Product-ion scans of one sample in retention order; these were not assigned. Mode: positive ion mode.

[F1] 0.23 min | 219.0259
strong (>30%): 219.0254
medium (5-30%): 104.1026 105.0266 108.0138 116.0678 129.0015 147.0047 150.0107 159.0003 160.9060 161.9998 168.0362 176.9970 177.0210 177.0579 178.0414 184.0554 189.1129 191.0405 199.0481 200.0418 217.1665

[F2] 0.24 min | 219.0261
strong (>30%): 219.0252
medium (5-30%): 116.0621 130.0484 145.0537 148.0424 149.0103 161.0324 167.0267 174.1071 176.9855 177.0214 179.0439 182.0756 189.0144 195.0157 200.0456 200.0811 209.0495
weak (<5%): 156.1085 162.0458 191.0332 201.0911

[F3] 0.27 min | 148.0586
strong (>30%): 84.0402 102.0508 130.0471 148.0575
medium (5-30%): 103.0553 104.0115 131.0477
weak (<5%): 83.0430 85.0238 101.0139 101.0540 105.0311 111.0369 118.0359 127.0150 128.0180 132.1162 133.0296 139.0306 140.0395 145.0206

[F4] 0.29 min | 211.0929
strong (>30%): 105.0291 149.0580
medium (5-30%): 113.0302 142.0185 150.0622 159.0248 162.9611 167.1024 171.9713 177.0570 198.9764 203.1319 205.0681
weak (<5%): 103.0319 147.0230 149.9696 150.1019 184.0269

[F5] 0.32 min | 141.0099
strong (>30%): 121.0357 122.0414 122.0604 124.0376 139.0473
medium (5-30%): 90.9982 91.0195 93.0405 94.0404 96.0619 97.0638 100.0250 109.0082 114.0041 121.0600 121.9921 123.0098 123.0394 127.0156 128.0204 128.9804

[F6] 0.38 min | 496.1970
strong (>30%): 182.0802
medium (5-30%): 123.0389 136.0720 165.0536 247.0538 337.1030 347.0853 365.1343 366.1397 381.0447 385.0203 429.5089 488.4449
weak (<5%): 214.0703 219.0206 251.0283 311.0409 338.1242 380.0360 405.8532 475.1566 493.1484

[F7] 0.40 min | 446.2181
strong (>30%): 132.0991
medium (5-30%): 86.0910 133.1014 233.0812
weak (<5%): 134.0428 135.9766 147.8792 150.0596 153.0639 177.0201 203.0528 234.9907 261.1047 263.1143 269.9737 278.9444 284.0766 297.2972 303.2071 311.0629 315.1847 427.1849

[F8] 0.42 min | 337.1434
strong (>30%): 337.1450
medium (5-30%): 158.0253 234.9858
weak (<5%): 95.0510 122.0674 126.0506 133.1055 167.9881 175.0220 185.0495 203.0372 233.0790 244.9784 248.9095 264.8986 269.0256 285.0669 288.0715 311.0176 313.0574 325.3781 335.1773

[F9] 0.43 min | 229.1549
strong (>30%): 229.1519
medium (5-30%): 142.0849 149.0607
weak (<5%): 98.0644 105.0259 112.0429 118.9992 122.0036 124.0366 131.9477 134.1047 143.0886 145.9296 163.9413 177.1880 186.9485 201.9901 204.9601 211.0516 215.0319 218.9848 224.0054

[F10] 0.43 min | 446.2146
strong (>30%): 86.0923 132.0995
medium (5-30%): 105.0295 122.0648 133.0191 133.1010 135.0442 149.0547 152.0558 231.0603 233.0812 261.9357 263.0808 282.0851 301.1221 303.0141 305.0577 313.0332 331.0377 337.1051 338.1089 339.1186

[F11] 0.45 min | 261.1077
strong (>30%): 261.1110
medium (5-30%): 84.9585 86.0910 130.0540 131.0320 132.1034 139.0351 139.0691 182.1150 200.0394 201.0047 201.1612 233.0119 239.0577 239.1616 242.1465 253.0574 257.0020
weak (<5%): 119.0082 158.9934 204.0203 218.1323

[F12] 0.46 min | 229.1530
strong (>30%): 229.1544
medium (5-30%): 142.0840 149.0594 184.0613
weak (<5%): 105.0327 111.0396 121.1025 128.9466 132.0747 137.0558 143.0880 145.0180 153.0054 160.0939 161.0213 163.9398 166.0521 177.0547 186.9718 204.9893 211.1014 219.0250

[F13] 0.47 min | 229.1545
strong (>30%): 229.1546
medium (5-30%): 149.0574 184.0580
weak (<5%): 105.0303 114.0123 124.0760 126.0500 133.0383 142.0791 146.9643 148.9893 150.0584 159.9711 163.9473 170.0849 177.0522 186.9626 189.9607 205.0255 211.0978 222.0182 226.1524

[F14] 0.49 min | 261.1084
strong (>30%): 261.1089
medium (5-30%): 86.0938 149.0076 186.9729 188.0126 201.0733 241.1400
weak (<5%): 113.0121 151.9739 164.0404 181.0370 197.1246 216.1025 218.1406 218.9522 226.0993 243.0932 244.0910 246.0131 246.1375 254.9542

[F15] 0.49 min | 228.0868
strong (>30%): 184.0597 228.0860
medium (5-30%): 123.0795 126.0541 142.0814 149.0362 149.0586 151.1012 160.9696 164.9799 166.0513 172.9406 177.0542 186.9574 191.0218 191.1336 209.0792 209.1015 209.1547 210.0688 211.0046 211.0932

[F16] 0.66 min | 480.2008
strong (>30%): 120.0777 166.0838
medium (5-30%): 129.0387 167.0931 255.0844 265.0788 267.1540 275.0150 303.0558 308.0372 323.0176 324.9577 329.0097 334.0121 337.1031 338.1080 339.1064 357.1085 398.9945 405.3257 422.8406 428.4828

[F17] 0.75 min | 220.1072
strong (>30%): 176.1150
medium (5-30%): 95.0551 105.0281 154.9219 154.9539 177.1174 220.1064
weak (<5%): 128.9620 143.0249 157.0815 159.0495 173.0228 173.1261 179.0631 185.0816 187.0743 208.0540 209.0689 213.9765 214.9359 215.0212 217.0202

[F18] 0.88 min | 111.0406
strong (>30%): 111.0407
medium (5-30%): 84.0109 86.9985 99.0188
weak (<5%): 106.0126

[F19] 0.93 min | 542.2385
strong (>30%): 337.1044
medium (5-30%): 228.1171 338.1112 339.1095
weak (<5%): 229.1277 347.6685

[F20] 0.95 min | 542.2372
strong (>30%): 337.1060
medium (5-30%): 228.1207 338.1098
weak (<5%): 217.1024 339.1083

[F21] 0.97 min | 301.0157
strong (>30%): 186.0884 221.0583
medium (5-30%): 222.0613 223.0580 301.0132
weak (<5%): 140.9838 145.0795 170.0683 185.0784 186.1197 191.0876 204.0332 205.0289 224.0454 234.0820 257.2485 259.8727 265.0361 299.0988

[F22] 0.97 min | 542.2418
strong (>30%): 337.1052
medium (5-30%): 228.1223 338.1077
weak (<5%): 188.1227 229.1194 249.0276 295.7930 336.9849 474.9749 498.9662

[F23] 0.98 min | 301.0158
strong (>30%): 221.0562
medium (5-30%): 157.0822 186.0889 204.0361 222.0581 223.0553 299.1289 301.0143
weak (<5%): 129.0506 143.1046 185.0787 194.0054 219.0386 233.0795 270.8920 279.0185 290.8998 299.0767 299.2036

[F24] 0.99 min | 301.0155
strong (>30%): 221.0586
medium (5-30%): 185.0772 186.0879 222.0605 223.0573 301.0178
weak (<5%): 157.0812 170.9887 204.0333 219.0379 220.0606 267.0378

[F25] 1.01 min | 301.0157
strong (>30%): 221.0580
medium (5-30%): 157.0817 185.0796 186.0910 222.0609 223.0536 301.0143
weak (<5%): 89.0211 149.9574 168.0294 187.0934 204.0311 207.0573 209.0505 219.0410 220.0862 221.0042 221.9404 233.0736 284.0458 287.0235

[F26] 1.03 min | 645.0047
strong (>30%): 181.0845 184.1083 334.9867 337.1047 449.1972 449.4856 453.1090 456.0481 645.0143
medium (5-30%): 157.0806 163.0714 331.1542 373.9503 399.7230 408.0625 431.3582 432.7886 440.7373 476.5099 557.8243 576.9327 585.0025

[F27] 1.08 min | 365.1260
strong (>30%): 233.0778
medium (5-30%): 165.9930 167.0217 193.0041 194.0509 200.1145 207.0273 210.9057 223.0801 245.0454 261.1015 262.9805 273.0685 277.1336 279.9736 282.0717 292.9710 305.8633 328.7820 347.0451 347.8777 363.2111

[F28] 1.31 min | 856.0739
strong (>30%): 233.0763 234.0788 235.0579 644.0114
medium (5-30%): 225.1295 232.9982 236.0552 238.0563 265.0163 299.0074 446.9540 479.9416 486.3050 488.9179 559.8684 577.4139 595.5852 660.9484 738.7606 743.3499 766.9252 775.3370

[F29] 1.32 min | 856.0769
strong (>30%): 233.0787 235.0565 644.0031
medium (5-30%): 234.0806 234.2104 236.0670 241.1316 261.1092 267.1191 558.9901 611.4663 618.3909 619.3746 622.9758 632.4719 644.1241 645.0114 645.0645 646.0219 661.0176 696.9265 761.3690

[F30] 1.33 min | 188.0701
strong (>30%): 146.0571 188.0673
medium (5-30%): 105.9146 113.0577 118.0633 121.0941 123.0108 124.9514 128.9444 134.9554 144.0789 146.9581 147.0661 153.0278 159.9722 163.0297 163.1173 163.9413 166.0392 168.0455 179.0794 181.9477

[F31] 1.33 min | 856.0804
strong (>30%): 233.0771 235.0555 644.0153
medium (5-30%): 231.0659 231.1727 236.0642 239.0875 276.0869 308.8938 337.0818 519.4774 521.4492 568.8816 611.0034 625.4600 625.8631 640.8461 645.0164 686.4119 709.9340 714.5633 778.2375

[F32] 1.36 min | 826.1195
strong (>30%): 205.0958 622.0292
medium (5-30%): 118.0603 188.0699 247.9920 602.5228 602.7797 623.0431 643.9583
weak (<5%): 309.8936 414.9276 450.7915 477.9817 508.7899 572.0189 622.9863 630.8246 652.5050 670.6385 727.9467 734.1809 773.0973

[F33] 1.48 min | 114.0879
strong (>30%): 114.0877
medium (5-30%): 90.9429 108.9530

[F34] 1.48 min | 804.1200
strong (>30%): 183.0975
medium (5-30%): 181.0793 184.1023 452.9812 644.0114 645.0283
weak (<5%): 185.1078 230.9946 369.3820 514.8528 540.9547 542.0820 559.9795 561.1140 564.4693 602.2840 617.9748 618.8751 622.0018 622.1917 650.7826 651.0451

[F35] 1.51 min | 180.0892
strong (>30%): 171.0849 180.0880
medium (5-30%): 105.0286 109.0402 119.0468 135.1127 141.1147 157.0321 157.9677 162.0788 166.0530 168.0838

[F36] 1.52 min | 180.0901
strong (>30%): 171.0853 180.0896
medium (5-30%): 105.0310 127.0505 141.0671 143.1070 156.9721 157.9740 162.0778
weak (<5%): 109.0603 111.9627 141.0195 144.0559 144.9109 149.0089 151.0512 158.9920 169.0148 172.0958 173.0400

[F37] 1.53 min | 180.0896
strong (>30%): 171.0848 180.0880
medium (5-30%): 125.0959 143.1037 157.0473 162.0833
weak (<5%): 105.0307 110.0586 142.0662 144.0190 145.0150 147.0569 151.0193 151.0678 151.1108 157.9696 161.0571 168.0533 170.0485 173.0478 175.0045

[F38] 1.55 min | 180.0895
strong (>30%): 171.0843 180.0888
medium (5-30%): 125.0880 126.9998 143.1064 158.0154 162.0786 168.0447 173.0511
weak (<5%): 84.0374 85.0555 126.0979 127.0286 135.0431 145.0129 157.9692 161.0534 167.0244 168.0853 171.1483 172.0863

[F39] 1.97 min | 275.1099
strong (>30%): 275.1130
medium (5-30%): 122.0911 139.0666 167.0147 185.0242 191.0311 200.9526 210.0871 217.1000 229.0157 234.9511 248.0998 273.0835

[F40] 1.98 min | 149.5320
strong (>30%): 105.0303
medium (5-30%): 98.9713 105.9625 110.0034 123.0816 126.9994 131.9308 146.0347 146.9969

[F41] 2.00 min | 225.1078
strong (>30%): 225.1093
medium (5-30%): 105.0257 121.0244 147.0809 152.0374 168.9513 181.2103 182.9543 182.9789 189.1284 195.0611 207.1038 209.1542 219.9527
weak (<5%): 123.0685 152.0762 159.9775

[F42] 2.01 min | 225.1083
strong (>30%): 225.1081
medium (5-30%): 151.9745 194.0750 207.0954
weak (<5%): 109.0791 141.9558 179.9550 209.1552 210.0727

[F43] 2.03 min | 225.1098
strong (>30%): 225.1104
medium (5-30%): 83.0824 105.0276 114.9544 127.0733 136.9210 165.0945 172.9541 184.0526 197.9483 207.0812 208.1046 213.9746
weak (<5%): 203.9161

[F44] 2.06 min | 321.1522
strong (>30%): 303.1380 321.1509
medium (5-30%): 179.0007 207.0100 207.0497 215.0778 219.0155 259.0358 267.1302 279.0700 285.0142 301.0623 304.1443 305.1435 319.1842
weak (<5%): 171.1355 215.9689 216.1097 280.1829 319.1356

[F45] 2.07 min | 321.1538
strong (>30%): 303.1397 321.1514
medium (5-30%): 201.0502 304.1433
weak (<5%): 139.0457 144.0958 153.0909 185.1444 197.0033 212.9478 220.1115 221.1087 226.9478 231.0576 235.9278 246.9789 256.0288 262.0273 272.0693 275.8747 305.1389 319.1127

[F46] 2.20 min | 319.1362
strong (>30%): 319.1382
medium (5-30%): 161.0612 200.0497 242.9969 261.1235 287.9623 302.1060
weak (<5%): 126.0491 149.0560 173.1248 175.0872 200.1067 207.0351 216.1199 227.0337 243.0336 245.0086 247.0628 260.0158 266.0949 274.1542 276.0011

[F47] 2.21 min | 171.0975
strong (>30%): 171.0965
medium (5-30%): 91.0527 130.0121 147.0468 148.0183 152.0403 153.0869 156.0336
weak (<5%): 99.0392 109.0645 110.0315 110.1021 111.0117 126.1013 128.9431 141.0279 143.9836 149.9426 150.0141 152.0786 153.9538 159.0669

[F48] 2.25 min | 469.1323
strong (>30%): 469.1308
medium (5-30%): 167.0295 167.0725 213.0818 214.0638 233.0780 235.0913 241.1582 251.1318 258.0867 261.0794 261.1093 264.9804 269.1450 291.0980 293.1058 316.0995 378.0788 403.0982 427.0413 431.1060 466.1496

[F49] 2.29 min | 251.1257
strong (>30%): 251.1236
medium (5-30%): 95.0771 103.0719 123.0768 149.0886 151.1101 165.0293 175.0521 177.0021 177.0487 192.0638 203.0997 207.0576 227.0368 227.0663 228.9357 229.0742 232.0755 238.0766 239.0666 245.9463 249.0802

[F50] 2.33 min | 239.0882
strong (>30%): 239.0892
medium (5-30%): 78.9918 105.0306 123.0390 148.1115 151.0343 163.0737 164.0708 166.1224 178.0869 181.1228 187.0657 195.1407

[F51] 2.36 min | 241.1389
strong (>30%): 241.1393
medium (5-30%): 126.0472 147.1163 159.9676 163.0638 165.0924 197.1201 209.0664 218.0897 220.0696 222.1538 223.0975 225.1150
weak (<5%): 95.0463 119.9399 166.1271 174.0572 194.0708 219.0175 223.0396 224.0990 235.8685

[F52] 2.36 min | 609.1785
strong (>30%): 609.1782
medium (5-30%): 267.0813 267.1237 297.1347 337.1071 365.1313 377.0494 425.1527 451.1662 576.8359 606.2258 607.2299
weak (<5%): 203.1472 240.1669 266.0821 269.1658 295.1880 324.1519 370.3924 447.1112 469.1713 509.7409

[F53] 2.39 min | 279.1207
strong (>30%): 279.1241
medium (5-30%): 85.0322 89.0523 135.0838 149.0312 150.0593 151.0549 163.0263 165.0428 189.0915 211.9433 213.0640 217.1315 219.0994 221.0798 223.0710 227.0471 233.0752 247.0561 256.0825 260.1491 268.2643

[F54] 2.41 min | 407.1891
strong (>30%): 407.1894
medium (5-30%): 152.0763 164.0727 167.0716 167.1103 177.1006 191.1096 209.0786 213.0438 217.0882 221.0695 249.1110 250.0674 257.0334 267.0729 283.0710 291.0226 291.0568 293.1854 333.0705 363.1234 405.1793

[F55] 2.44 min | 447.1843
strong (>30%): 447.1839
medium (5-30%): 103.0706 127.0359 145.0465 175.0821 187.1093 203.0468 215.0252 230.1426 233.0760 234.0843 261.1165 265.1454 285.1260 322.0803 322.1271 329.1360 333.9440 338.0690 390.1611 410.1338 445.2260

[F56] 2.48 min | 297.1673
strong (>30%): 297.1648
medium (5-30%): 136.0405 149.0908 163.0185 166.0332 193.0836 197.0121 206.0718 209.1066 245.2350 255.0719 256.0537 257.0734 258.1915 266.1064 275.2556 277.1267 279.0456 279.1225 280.0898 295.1210 295.1523

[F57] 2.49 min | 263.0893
strong (>30%): 85.0555 109.0985 127.0759 139.0406 143.0353 153.0957 163.1104 168.0369 175.1103 180.9923 181.0318 194.0834 198.1443 204.0492 209.1117 217.0791 227.0874 227.1387 239.0087 245.1337 255.0778 261.1051

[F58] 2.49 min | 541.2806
strong (>30%): 283.1516 337.1070 539.1887 541.2848
medium (5-30%): 151.0445 217.0831 225.1134 249.1089 263.0871 267.1533 273.1224 279.0971 281.1341 281.2087 282.1481 297.2055 323.1801 338.1089 343.1122 377.7856 523.2747 539.2733

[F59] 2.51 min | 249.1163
strong (>30%): 249.1175
medium (5-30%): 83.0788 111.0749 135.0718 145.0813 157.0716 160.9735 181.0516 186.0325 190.0613 207.0514 213.1099 214.1136 226.1385 227.1030 228.0836 231.1108
weak (<5%): 131.0797 175.0906 187.0696 189.0418 219.0163

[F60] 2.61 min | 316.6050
strong (>30%): 149.0577
medium (5-30%): 150.0597 249.1064 305.0936
weak (<5%): 89.0545 137.1315 151.0650 167.0707 175.0516 181.0476 201.0544 209.0744 224.0643 230.0686 233.0796 234.1100 239.0707 248.0832 265.1643 272.0887 290.0948 314.1064

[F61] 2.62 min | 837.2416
strong (>30%): 285.0200 287.0208
medium (5-30%): 156.0094 249.1119 286.0190
weak (<5%): 181.0454 250.1151 523.1634 575.2143 589.2633 769.0634 779.5879 814.1640

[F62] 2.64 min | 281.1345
strong (>30%): 281.1347
medium (5-30%): 105.0261 123.0382 123.1162 139.1091 153.0890 156.0067 179.0949 181.0490 184.0491 219.1017 223.0872 225.1136 237.0269 251.1281 263.1377 265.1242 270.0582 279.1284
weak (<5%): 99.0377 155.1062 255.0267

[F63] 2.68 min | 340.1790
strong (>30%): 338.1090 340.1785
medium (5-30%): 163.0714
weak (<5%): 135.0777 153.0855 161.0386 161.1372 174.9639 184.0749 202.0439 207.1023 218.0929 231.0783 236.0605 236.0850 240.0806 253.0261 256.0943 262.0784 267.0994 278.0799 338.1756

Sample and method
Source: Homo sapiens
MS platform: maXis
Sample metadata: material: skin; clinical group: healthy
Project: DrugMetabolism
Repository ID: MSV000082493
